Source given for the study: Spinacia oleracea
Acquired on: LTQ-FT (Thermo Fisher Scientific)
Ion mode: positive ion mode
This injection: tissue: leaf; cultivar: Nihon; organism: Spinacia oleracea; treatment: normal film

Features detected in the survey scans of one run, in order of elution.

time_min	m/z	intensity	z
52.70	601.427	9.8e3	1
52.70	614.259	8.6e3	-
52.73	1123.622	2.2e4	-
52.73	311.995	9.7e3	-
52.76	561.838	1.8e4	2
52.76	583.416	8.0e3	1
52.76	469.355	7.8e3	-
52.80	236.184	2.4e4	-
52.80	1487.013	9.4e3	-
52.80	502.559	8.4e3	-
52.83	1039.493	1.1e4	-
52.86	690.996	1.6e4	-
52.86	614.227	1.4e4	-
52.86	552.803	1.3e4	-
52.86	789.719	1.1e4	-
52.86	502.550	9.9e3	-
52.86	394.863	9.6e3	-
52.86	425.236	9.3e3	-
52.86	460.672	8.3e3	-
52.89	309.998	2.7e4	-
52.89	691.018	1.2e4	-
52.92	1038.489	1.7e4	-
52.96	1040.486	1.5e4	1
52.96	797.520	9.2e3	1
52.96	757.527	8.4e3	1
52.99	614.217	8.0e3	-
53.02	1271.732	1.1e4	1
53.02	691.010	1.0e4	-
53.08	764.540	8.5e3	1
53.12	236.184	1.9e4	-
53.12	607.293	1.5e4	1
53.12	750.525	8.6e3	1
53.18	691.028	1.3e4	-
53.21	614.250	1.3e4	-
53.21	552.828	1.1e4	-
53.21	394.879	8.7e3	-
53.21	502.570	7.6e3	-
53.24	789.749	8.8e3	-
53.24	541.282	8.3e3	-
53.27	614.260	1.0e4	-
53.27	552.836	8.6e3	-
53.30	299.705	1.0e4	2
53.33	691.048	1.2e4	-
53.33	789.768	9.4e3	-
53.33	552.842	9.3e3	-
53.36	1225.700	1.4e4	1
53.36	199.807	1.1e4	3
53.39	789.737	1.0e4	-
53.42	766.549	2.0e4	1
53.42	587.469	8.3e3	1
53.45	236.184	1.9e4	-
53.48	309.998	2.5e4	-
53.76	350.117	1.1e4	-
53.76	789.729	9.2e3	-
53.76	394.874	8.6e3	-
53.76	425.248	7.6e3	-
53.79	552.826	8.9e3	-
53.79	541.282	8.6e3	-
53.79	691.011	8.0e3	-
53.85	309.998	2.4e4	-
53.91	236.184	2.0e4	1
53.91	938.289	7.8e3	-
53.95	614.262	1.2e4	-
53.95	691.042	1.2e4	-
53.95	552.836	1.1e4	-
53.95	350.117	9.6e3	-
53.95	789.759	9.2e3	-
53.95	925.273	8.6e3	1
53.95	394.884	7.8e3	-
54.01	565.405	1.2e4	1
54.04	308.001	2.2e4	-
54.04	924.274	1.0e4	-
54.04	614.230	9.1e3	-
54.04	691.006	9.0e3	-
54.04	552.809	8.4e3	-
54.07	691.017	1.1e4	-
54.07	552.817	9.0e3	-
54.07	789.729	8.9e3	-
54.07	736.501	8.2e3	1
54.07	394.873	7.7e3	-
54.10	614.240	1.1e4	-
54.13	350.117	1.1e4	-
54.27	797.520	2.1e4	1
54.27	813.494	1.1e4	-
54.33	1150.569	1.1e4	1
54.37	1197.684	1.1e4	2
54.40	775.538	3.0e4	1
54.40	806.580	2.5e4	1
54.40	859.607	2.1e4	1
54.40	862.607	2.1e4	1
54.40	845.591	1.6e4	1
54.40	691.037	9.1e3	-
54.40	789.753	7.6e3	-
54.53	691.021	1.2e4	-
54.53	614.243	1.0e4	-
54.53	552.821	8.7e3	-
54.53	789.734	8.6e3	-
54.57	1146.757	9.1e3	1
54.57	1010.645	8.3e3	-
54.67	236.184	1.7e4	-
